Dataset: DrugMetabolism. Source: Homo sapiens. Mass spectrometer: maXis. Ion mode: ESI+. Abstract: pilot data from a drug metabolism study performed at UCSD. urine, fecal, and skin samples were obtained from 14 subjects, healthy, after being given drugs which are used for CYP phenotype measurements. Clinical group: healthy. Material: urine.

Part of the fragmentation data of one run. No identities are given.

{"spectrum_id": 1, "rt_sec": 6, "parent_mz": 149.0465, "peaks": [[84.9568,446],[99.0010,978],[105.0293,999],[132.0019,468],[132.9670,404]]}

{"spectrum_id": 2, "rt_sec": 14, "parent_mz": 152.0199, "peaks": [[76.0705,999],[88.0345,62],[90.9720,44],[128.0157,206],[146.0262,97],[152.0191,468]]}

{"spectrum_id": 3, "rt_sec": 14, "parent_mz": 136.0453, "peaks": [[76.0710,30],[118.9214,29],[120.1784,47],[136.0457,999]]}

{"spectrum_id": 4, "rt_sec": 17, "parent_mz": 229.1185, "peaks": [[98.9829,26],[99.0267,17],[114.0628,33],[115.0669,32],[131.0826,18],[132.0627,256],[133.0622,22],[180.9083,19],[211.9693,20],[229.1180,999]]}

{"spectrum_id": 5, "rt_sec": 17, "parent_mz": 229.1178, "peaks": [[114.0504,82],[131.0815,103],[132.0608,103],[160.0655,57],[169.0327,229],[182.1093,50],[184.0934,69],[206.0193,50],[213.0964,64],[229.1198,999]]}

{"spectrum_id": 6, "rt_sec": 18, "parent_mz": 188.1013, "peaks": [[82.0613,14],[84.0761,113],[85.0596,45],[85.0803,19],[102.0851,33],[126.0884,76],[130.0451,44],[144.1100,183],[172.0595,20],[188.1010,999]]}

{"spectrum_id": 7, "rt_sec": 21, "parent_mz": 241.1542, "peaks": [[152.0743,9],[154.0677,11],[165.0630,15],[166.0699,14],[168.0851,27],[179.0773,28],[180.0812,16],[196.0829,92],[216.9254,10],[241.1540,999]]}

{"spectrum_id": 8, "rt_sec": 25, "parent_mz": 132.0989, "peaks": [[86.0921,999],[87.0971,103],[132.0987,697]]}

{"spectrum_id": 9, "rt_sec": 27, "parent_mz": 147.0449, "peaks": [[86.0551,999],[87.0386,177],[87.0574,53],[101.0017,62],[104.0681,65],[119.0133,187],[128.0679,55],[147.0460,473]]}

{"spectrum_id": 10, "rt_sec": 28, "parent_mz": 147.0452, "peaks": [[86.0554,999],[87.0401,118],[87.0577,180],[119.0112,174],[120.0161,55],[128.0694,41],[130.0802,43],[147.0445,855]]}

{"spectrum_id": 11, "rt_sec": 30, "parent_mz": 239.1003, "peaks": [[119.0294,75],[122.0249,91],[132.0096,75],[136.9230,84],[151.0824,133],[152.0637,105],[192.0321,103],[196.0935,114],[234.9258,86],[239.1001,999]]}

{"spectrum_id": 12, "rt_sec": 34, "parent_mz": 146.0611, "peaks": [[81.0307,63],[82.0620,162],[87.0199,104],[98.0554,157],[99.0467,63],[101.0363,131],[122.0159,40],[129.0241,96],[134.9698,45],[146.0602,999]]}

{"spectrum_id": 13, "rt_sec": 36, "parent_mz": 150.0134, "peaks": [[105.0285,526],[128.0084,258],[132.0006,258],[135.0015,226],[147.8710,290],[150.0143,999]]}

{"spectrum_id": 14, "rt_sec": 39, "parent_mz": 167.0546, "peaks": [[110.0313,31],[120.0773,220],[121.0799,28],[131.0460,12],[149.0536,11],[167.0543,999]]}

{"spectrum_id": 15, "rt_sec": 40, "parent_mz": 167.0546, "peaks": [[84.9547,20],[110.0326,15],[120.0772,294],[121.0808,46],[131.0456,13],[149.0588,16],[167.0540,999]]}

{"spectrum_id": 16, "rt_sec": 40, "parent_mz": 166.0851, "peaks": [[120.0770,999],[121.0790,54],[149.0602,76],[166.0857,677]]}

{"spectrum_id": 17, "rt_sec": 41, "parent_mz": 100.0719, "peaks": [[98.9787,207],[99.9886,77],[100.0312,79],[100.0717,999]]}

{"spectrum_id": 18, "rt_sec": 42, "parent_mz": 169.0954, "peaks": [[95.0552,76],[98.0302,82],[124.0334,79],[130.0230,95],[144.9822,82],[145.9159,76],[151.0622,66],[151.0845,85],[158.9606,70],[169.0947,999]]}

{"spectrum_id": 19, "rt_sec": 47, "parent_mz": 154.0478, "peaks": [[112.0485,55],[113.0291,75],[122.0567,80],[130.9655,52],[131.0621,80],[136.0330,63],[136.9298,108],[137.0919,72],[152.0221,77],[154.0466,999]]}

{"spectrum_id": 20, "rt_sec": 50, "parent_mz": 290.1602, "peaks": [[85.0228,71],[101.0564,66],[201.9787,76],[211.9332,92],[213.0739,120],[229.1027,105],[268.0099,105],[272.9959,66],[288.1221,229],[290.1622,999]]}

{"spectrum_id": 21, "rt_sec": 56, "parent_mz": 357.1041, "peaks": [[141.0150,58],[163.0732,140],[181.0697,999],[182.0676,61],[223.0811,227],[247.0818,153],[308.1025,45],[339.1027,65],[355.2843,82],[357.1045,344]]}

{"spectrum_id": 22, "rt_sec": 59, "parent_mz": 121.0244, "peaks": [[78.9813,54],[92.0440,59],[96.9882,64],[121.0254,999]]}

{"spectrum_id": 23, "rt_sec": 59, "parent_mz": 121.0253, "peaks": [[92.0439,56],[121.0251,999]]}

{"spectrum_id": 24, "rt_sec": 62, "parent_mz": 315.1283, "peaks": [[105.0323,116],[149.0565,999],[150.0618,135]]}

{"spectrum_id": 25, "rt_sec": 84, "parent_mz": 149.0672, "peaks": [[104.0059,368],[105.0326,999],[130.0816,368]]}

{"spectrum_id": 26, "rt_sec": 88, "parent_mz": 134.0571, "peaks": [[116.0351,42],[134.0573,999]]}

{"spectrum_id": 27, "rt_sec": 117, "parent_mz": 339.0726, "peaks": [[163.0359,228],[337.1048,999]]}

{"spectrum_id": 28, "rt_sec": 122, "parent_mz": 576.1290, "peaks": [[192.0325,123],[210.0426,70],[236.0249,109],[254.0340,200],[327.1041,86],[395.0913,97],[397.0720,504],[398.0751,97],[415.0805,999],[416.0822,222]]}

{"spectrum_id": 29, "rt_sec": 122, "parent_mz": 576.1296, "peaks": [[180.0622,67],[236.0226,142],[254.0352,201],[327.1066,122],[345.1073,58],[371.0928,80],[397.0722,653],[398.0840,90],[415.0813,999],[416.0850,230]]}

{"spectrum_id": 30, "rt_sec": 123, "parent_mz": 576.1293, "peaks": [[180.0662,88],[236.0201,96],[254.0314,111],[327.1004,105],[371.0892,57],[397.0743,422],[398.0750,57],[415.0829,999],[416.0855,170],[417.0839,54]]}

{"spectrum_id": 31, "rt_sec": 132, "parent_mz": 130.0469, "peaks": [[83.0537,52],[84.0397,499],[84.9537,32],[116.9819,27],[130.0460,999]]}

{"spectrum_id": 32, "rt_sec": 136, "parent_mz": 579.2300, "peaks": [[232.9864,46],[243.1302,56],[265.1152,999],[266.1183,222],[267.1168,74],[268.1350,46],[273.1211,59],[337.0639,74],[337.1057,448],[338.1132,88]]}

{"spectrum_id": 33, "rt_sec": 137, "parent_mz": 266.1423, "peaks": [[85.0242,144],[97.0017,99],[130.0481,270],[151.0455,96],[163.0042,108],[169.0535,105],[199.0247,165],[207.0632,201],[248.0714,96],[266.1412,999]]}

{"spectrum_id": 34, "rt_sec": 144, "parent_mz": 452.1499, "peaks": [[125.0817,44],[152.0867,227],[165.0942,50],[285.1441,287],[286.1458,84],[300.1649,714],[301.1685,175],[302.1440,58],[331.1312,256],[452.1508,999]]}

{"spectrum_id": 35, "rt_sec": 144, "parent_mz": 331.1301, "peaks": [[149.0571,999],[150.0607,67],[154.0858,195],[232.1710,49],[283.1284,44],[298.1514,42],[331.1319,197]]}

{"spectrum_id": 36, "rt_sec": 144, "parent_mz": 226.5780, "peaks": [[76.0140,166],[120.0108,159],[121.0153,164],[122.0220,202],[123.0300,235],[150.0870,216],[152.0882,285],[166.0677,999],[181.0387,218],[182.0442,679]]}

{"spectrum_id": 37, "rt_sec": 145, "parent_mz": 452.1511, "peaks": [[152.0869,76],[255.1336,53],[267.1316,65],[270.1238,56],[285.1429,214],[286.1430,99],[300.1637,633],[301.1650,112],[331.1293,335],[452.1503,999]]}

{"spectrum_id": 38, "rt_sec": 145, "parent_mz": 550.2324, "peaks": [[83.0432,45],[119.0831,54],[217.1578,999],[218.1603,146],[337.1034,56],[411.2043,170],[412.2068,53],[532.2172,144],[550.2348,58]]}

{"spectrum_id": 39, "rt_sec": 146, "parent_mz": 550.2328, "peaks": [[83.0442,178],[217.1575,999],[218.1608,162],[235.1708,96],[283.1158,63],[337.1021,87],[411.2080,155],[532.2216,70],[533.2399,60],[550.2268,136]]}

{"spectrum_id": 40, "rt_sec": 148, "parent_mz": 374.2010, "peaks": [[83.0447,121],[119.0814,439],[149.0575,180],[153.0893,224],[163.0650,144],[181.0874,133],[217.1604,651],[218.1595,183],[235.1695,999],[236.1721,156]]}

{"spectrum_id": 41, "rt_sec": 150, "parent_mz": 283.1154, "peaks": [[109.0602,82],[111.1142,70],[176.0009,88],[177.0654,82],[177.0805,100],[190.0867,73],[259.0401,91],[263.1556,82],[267.1903,97],[283.1120,999]]}

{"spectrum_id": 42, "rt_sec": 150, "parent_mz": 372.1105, "peaks": [[102.0886,181],[119.0807,160],[176.0673,218],[177.0721,294],[198.0502,999],[217.1569,150],[235.1673,476],[271.0266,155],[292.1554,678],[372.1122,615]]}

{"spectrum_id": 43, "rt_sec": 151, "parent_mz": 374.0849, "peaks": [[119.0825,155],[198.0510,999],[199.0522,93],[217.1594,239],[235.1691,310],[236.1724,134],[274.1471,114],[292.1591,182],[372.1140,173],[374.0848,500]]}

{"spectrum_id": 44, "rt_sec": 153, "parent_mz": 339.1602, "peaks": [[275.1590,181],[276.1581,88],[337.1053,999],[339.1638,95]]}

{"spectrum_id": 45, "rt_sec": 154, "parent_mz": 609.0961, "peaks": [[301.0050,202],[335.1284,134],[337.1028,150],[353.1400,166],[355.1622,134],[433.0663,881],[434.0757,310],[513.1774,163],[529.1733,320],[609.0970,999]]}

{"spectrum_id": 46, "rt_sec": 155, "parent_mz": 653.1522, "peaks": [[337.1038,999],[338.1086,219],[397.1613,163],[398.1702,45],[573.1904,204],[574.1952,46]]}

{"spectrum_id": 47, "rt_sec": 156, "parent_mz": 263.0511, "peaks": [[88.0325,88],[100.0173,79],[118.0271,93],[122.0240,511],[130.0470,526],[134.0043,270],[146.0228,60],[164.0354,661],[261.2043,999],[263.0509,95]]}

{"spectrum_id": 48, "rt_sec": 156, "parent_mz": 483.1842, "peaks": [[204.0861,69],[235.0723,67],[287.1234,123],[289.1432,127],[305.1562,90],[307.1529,999],[308.1571,150],[309.1619,129],[481.1554,75],[483.1834,832]]}

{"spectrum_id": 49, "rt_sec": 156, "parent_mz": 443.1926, "peaks": [[115.0357,46],[119.0808,999],[120.0843,147],[157.0999,92],[165.0524,55],[213.1189,56],[231.1365,145],[249.1525,179],[265.1529,45],[401.0958,45]]}

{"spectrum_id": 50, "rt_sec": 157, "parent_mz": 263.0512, "peaks": [[84.0385,82],[100.0178,154],[119.0793,100],[122.0235,999],[130.0475,481],[134.0059,387],[146.0247,152],[164.0350,918],[165.0345,86],[261.2052,594]]}

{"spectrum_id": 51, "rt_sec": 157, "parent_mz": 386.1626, "peaks": [[122.0228,218],[135.1132,166],[151.0763,226],[229.1233,601],[245.1176,999],[246.1238,322],[247.1329,808],[248.1345,250],[249.1512,285],[386.1630,376]]}

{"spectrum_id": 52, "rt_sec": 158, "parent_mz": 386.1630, "peaks": [[149.0546,125],[175.1480,134],[191.1028,96],[209.1136,192],[229.1212,419],[245.1140,239],[247.1336,999],[248.1376,137],[249.1499,148],[265.1393,100]]}

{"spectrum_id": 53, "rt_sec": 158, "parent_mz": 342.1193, "peaks": [[133.0661,57],[143.0710,66],[163.0726,561],[166.0840,999],[167.0863,61],[239.1261,116],[244.0412,57],[267.1212,70],[278.1749,66],[333.0867,57]]}

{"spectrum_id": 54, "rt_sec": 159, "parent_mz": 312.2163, "peaks": [[85.0244,245],[105.0269,79],[144.0998,99],[149.0588,999],[173.0990,84],[240.1283,70],[244.0881,93],[276.8534,87],[291.0884,108],[312.2168,766]]}

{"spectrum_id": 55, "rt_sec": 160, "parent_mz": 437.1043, "peaks": [[199.0209,41],[217.0341,75],[243.0606,55],[261.0735,999],[262.0775,165],[437.1024,217]]}

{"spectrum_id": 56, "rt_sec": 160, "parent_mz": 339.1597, "peaks": [[275.1619,416],[276.1652,76],[337.1043,999],[339.1602,151]]}

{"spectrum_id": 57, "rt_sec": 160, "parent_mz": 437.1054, "peaks": [[189.0531,71],[217.0274,97],[243.0616,172],[247.1322,64],[260.1259,152],[261.0735,999],[262.0790,78],[263.0801,75],[263.1241,70],[437.1062,194]]}

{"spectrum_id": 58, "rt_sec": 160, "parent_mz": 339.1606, "peaks": [[275.1600,217],[276.1679,78],[337.1043,999]]}

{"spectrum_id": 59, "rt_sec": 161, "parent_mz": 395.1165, "peaks": [[121.0603,189],[133.0618,999],[147.0768,404],[149.0574,893],[159.0774,119],[229.0127,280],[297.1502,189],[359.0888,117],[377.1044,716],[379.1045,131]]}

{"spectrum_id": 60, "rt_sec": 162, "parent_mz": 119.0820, "peaks": [[91.0506,142],[93.0384,27],[96.9920,35],[102.0083,34],[117.0668,29],[119.0822,999]]}

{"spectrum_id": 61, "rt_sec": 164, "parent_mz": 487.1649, "peaks": [[149.0576,585],[163.0741,165],[191.0690,999],[192.0758,81],[229.1222,72],[247.1346,359],[309.1515,56],[311.1311,903],[312.1343,176],[313.1268,92]]}

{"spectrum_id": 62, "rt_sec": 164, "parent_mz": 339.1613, "peaks": [[275.1609,199],[276.1646,58],[337.1059,999],[339.1634,44]]}

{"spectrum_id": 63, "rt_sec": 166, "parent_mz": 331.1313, "peaks": [[149.0573,514],[150.0594,25],[201.0481,23],[272.1421,25],[272.1776,21],[273.1546,25],[298.1390,28],[299.1514,24],[316.1069,46],[331.1300,999]]}

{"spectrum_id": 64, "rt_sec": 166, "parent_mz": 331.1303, "peaks": [[149.0574,521],[150.0624,41],[177.0918,23],[180.0492,26],[248.1398,30],[255.1261,29],[272.1420,22],[283.1188,22],[331.1315,999]]}

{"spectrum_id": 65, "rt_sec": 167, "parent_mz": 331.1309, "peaks": [[149.0577,376],[150.0583,44],[230.1349,24],[265.1434,25],[271.1426,17],[298.1458,51],[316.1069,58],[331.1304,999]]}

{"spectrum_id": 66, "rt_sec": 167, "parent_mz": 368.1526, "peaks": [[122.0240,564],[149.0574,950],[150.0599,173],[193.1170,228],[247.0919,120],[247.1316,999],[248.1312,274],[353.1770,148],[366.1445,154],[368.1553,290]]}

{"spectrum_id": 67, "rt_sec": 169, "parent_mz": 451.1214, "peaks": [[217.0348,103],[233.1496,41],[235.0972,47],[257.0791,125],[273.1502,52],[275.0880,999],[275.1639,68],[276.0860,107],[449.2377,137],[451.1230,144]]}

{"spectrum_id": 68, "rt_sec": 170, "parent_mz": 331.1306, "peaks": [[149.0569,400],[150.0593,42],[229.1239,22],[257.0758,21],[283.1244,19],[316.1061,16],[317.1075,17],[329.2146,37],[331.1289,999]]}

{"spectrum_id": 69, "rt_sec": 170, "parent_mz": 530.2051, "peaks": [[119.0829,292],[149.0941,231],[215.1425,237],[216.1477,78],[233.1527,999],[234.1563,457],[298.0621,85],[354.1721,255],[355.1125,94],[530.2061,519]]}

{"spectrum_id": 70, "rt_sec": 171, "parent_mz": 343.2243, "peaks": [[85.0207,44],[117.0575,55],[163.0723,164],[164.0777,43],[190.0542,33],[270.1119,63],[287.0929,38],[341.0965,73],[341.1623,35],[343.2228,999]]}

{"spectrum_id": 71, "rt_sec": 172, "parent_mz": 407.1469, "peaks": [[149.1342,41],[195.1427,45],[231.1131,999],[232.1176,96],[233.0236,160],[233.1168,41],[234.0313,67],[275.1489,45],[276.0652,50],[322.0740,73]]}

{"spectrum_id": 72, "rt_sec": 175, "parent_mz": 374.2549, "peaks": [[135.1091,44],[149.0589,33],[150.0625,43],[171.1365,37],[195.1336,36],[241.9121,38],[253.1774,35],[297.1668,65],[357.1951,42],[374.2538,999]]}

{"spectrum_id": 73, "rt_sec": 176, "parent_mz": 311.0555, "peaks": [[85.0239,999],[91.0500,151],[93.0644,331],[121.0992,187],[122.0233,142],[130.0465,230],[149.0917,133],[164.0350,140],[167.1000,216],[251.1276,424]]}

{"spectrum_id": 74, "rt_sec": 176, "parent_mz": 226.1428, "peaks": [[135.0418,94],[139.0370,30],[142.0840,127],[166.1040,26],[166.1169,25],[180.1309,37],[198.0934,26],[199.1578,32],[206.0519,28],[226.1421,999]]}

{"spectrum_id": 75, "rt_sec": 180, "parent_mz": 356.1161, "peaks": [[149.0963,62],[153.1187,68],[258.1645,55],[275.1492,94],[276.1586,999],[277.1663,242],[278.1749,51],[354.1814,53],[354.2301,264],[356.1160,755]]}

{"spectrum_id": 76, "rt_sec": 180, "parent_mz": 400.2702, "peaks": [[120.0815,58],[133.9660,49],[162.1332,41],[179.1497,35],[197.1305,39],[231.0661,36],[301.1360,34],[319.0757,41],[377.0009,39],[400.2695,999]]}

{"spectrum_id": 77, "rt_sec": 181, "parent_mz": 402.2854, "peaks": [[85.0199,39],[151.0358,31],[161.1280,33],[205.1538,63],[224.1705,39],[229.0852,283],[273.2359,38],[399.7802,34],[400.2693,369],[402.2840,999]]}

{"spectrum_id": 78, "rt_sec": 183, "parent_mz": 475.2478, "peaks": [[85.0220,34],[122.0237,29],[144.0999,32],[151.1095,50],[175.0377,35],[215.1421,52],[253.1416,125],[297.1435,31],[473.1851,28],[475.2480,999]]}

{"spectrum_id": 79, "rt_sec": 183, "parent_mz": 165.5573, "peaks": [[84.9558,337],[88.9472,397],[93.0668,662],[111.0802,373],[120.9870,397],[138.0682,349],[146.0422,325],[148.0743,999],[155.0538,590],[157.0414,361]]}

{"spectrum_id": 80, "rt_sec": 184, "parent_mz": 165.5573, "peaks": [[84.9551,608],[93.0653,530],[125.0520,261],[126.0606,304],[139.0060,382],[139.0586,243],[143.9949,209],[148.0705,999],[149.0967,252],[154.0496,278]]}

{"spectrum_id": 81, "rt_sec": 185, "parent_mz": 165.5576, "peaks": [[84.9549,613],[107.0436,681],[123.0131,545],[126.0598,636],[136.9847,545],[143.9946,454],[155.0504,999],[162.0081,386]]}

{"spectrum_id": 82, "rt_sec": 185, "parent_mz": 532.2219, "peaks": [[119.0826,194],[121.0979,999],[217.1600,470],[233.1552,106],[235.1690,138],[338.1580,94],[359.2230,122],[411.2059,370],[445.1795,125],[532.2263,570]]}

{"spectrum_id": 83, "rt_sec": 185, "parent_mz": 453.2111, "peaks": [[217.0289,95],[218.0324,47],[275.1657,76],[277.1446,93],[277.1776,712],[278.1820,186],[279.1656,59],[281.1703,45],[451.1982,58],[453.2104,999]]}

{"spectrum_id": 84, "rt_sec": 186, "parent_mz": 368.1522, "peaks": [[119.0823,999],[120.0846,54],[122.0248,339],[247.1328,81],[248.1394,58],[288.1582,106],[350.1484,224],[351.1524,54],[366.1400,234],[368.1542,406]]}

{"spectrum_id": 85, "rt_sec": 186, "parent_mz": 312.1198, "peaks": [[85.0245,194],[121.0969,84],[149.0576,174],[149.0911,67],[251.1269,98],[277.1448,50],[310.2025,999],[312.1186,574]]}

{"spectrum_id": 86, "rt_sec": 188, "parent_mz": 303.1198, "peaks": [[133.1081,14],[145.0967,15],[214.9680,22],[226.1031,17],[236.0915,21],[267.1628,15],[271.1978,16],[301.0570,15],[301.1061,115],[303.1205,999]]}

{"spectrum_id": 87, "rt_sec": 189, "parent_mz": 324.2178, "peaks": [[85.0227,29],[119.0818,107],[121.0985,126],[135.1152,31],[144.0957,37],[145.0952,65],[171.0575,33],[265.1024,28],[265.1396,34],[324.2178,999]]}

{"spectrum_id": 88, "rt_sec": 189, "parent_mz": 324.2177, "peaks": [[85.0245,54],[119.0835,170],[121.0977,181],[122.1026,24],[145.0957,65],[171.0624,50],[203.1406,32],[221.1422,37],[265.1422,77],[324.2172,999]]}

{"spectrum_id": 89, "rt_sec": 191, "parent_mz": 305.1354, "peaks": [[129.0536,74],[161.1275,86],[183.1522,69],[187.0945,64],[201.0529,115],[207.0018,66],[209.0997,86],[219.0761,66],[259.1664,69],[305.1348,999]]}

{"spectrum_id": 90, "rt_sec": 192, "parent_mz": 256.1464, "peaks": [[85.0237,999],[93.0656,518],[109.0963,303],[119.0829,327],[131.0315,226],[144.0981,518],[162.1102,862],[175.1135,232],[196.1369,369],[244.1587,226]]}

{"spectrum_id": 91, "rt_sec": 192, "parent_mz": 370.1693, "peaks": [[119.0752,119],[121.0968,999],[122.0249,183],[122.1004,135],[133.0985,87],[137.0552,109],[195.1149,89],[231.1387,121],[249.1460,477],[318.9935,81]]}

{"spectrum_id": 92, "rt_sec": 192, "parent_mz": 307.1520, "peaks": [[109.0942,63],[135.0479,59],[171.1163,54],[174.9897,90],[201.0544,54],[202.0585,255],[209.0932,72],[239.0481,92],[305.1408,70],[307.1515,999]]}

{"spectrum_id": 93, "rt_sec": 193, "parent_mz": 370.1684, "peaks": [[121.0973,999],[122.0185,98],[127.9706,78],[145.0958,91],[184.1330,85],[249.1426,129],[291.2282,85],[301.0185,101],[317.3528,85],[323.0859,111]]}

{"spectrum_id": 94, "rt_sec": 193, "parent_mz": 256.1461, "peaks": [[81.0656,144],[85.0244,135],[107.0810,105],[129.0747,147],[161.1281,99],[162.1077,120],[178.0711,105],[191.0912,114],[195.1009,999],[247.0931,135]]}

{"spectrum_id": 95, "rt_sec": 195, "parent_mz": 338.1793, "peaks": [[85.0249,139],[119.0831,720],[120.0844,152],[122.0239,111],[133.0964,117],[157.0973,82],[217.1571,850],[218.1613,119],[277.1445,63],[336.2178,999]]}

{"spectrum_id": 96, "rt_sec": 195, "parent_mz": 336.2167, "peaks": [[85.0240,86],[119.0806,73],[122.0271,33],[133.0973,32],[147.1173,27],[157.0980,94],[217.1590,151],[243.1458,29],[277.1452,43],[336.2179,999]]}

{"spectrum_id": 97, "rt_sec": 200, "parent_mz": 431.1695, "peaks": [[119.0837,61],[162.1173,45],[237.1480,45],[255.1351,999],[256.1377,151],[257.1519,106],[258.1626,43],[431.1702,575]]}

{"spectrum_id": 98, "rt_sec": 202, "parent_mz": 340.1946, "peaks": [[119.0806,134],[121.0974,999],[122.0241,119],[163.1059,121],[199.0774,232],[219.1715,707],[220.1740,93],[283.0960,357],[338.1096,665],[338.2371,428]]}

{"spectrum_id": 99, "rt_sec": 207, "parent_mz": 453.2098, "peaks": [[119.0816,42],[275.1642,58],[277.1779,999],[278.1761,197],[279.1839,42],[451.2017,92],[453.2081,455]]}

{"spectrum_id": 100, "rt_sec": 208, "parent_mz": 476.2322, "peaks": [[123.1149,230],[163.1451,149],[223.1715,162],[283.1727,389],[284.1726,149],[300.1970,598],[301.2083,237],[317.1704,146],[441.4092,125],[476.2359,999]]}
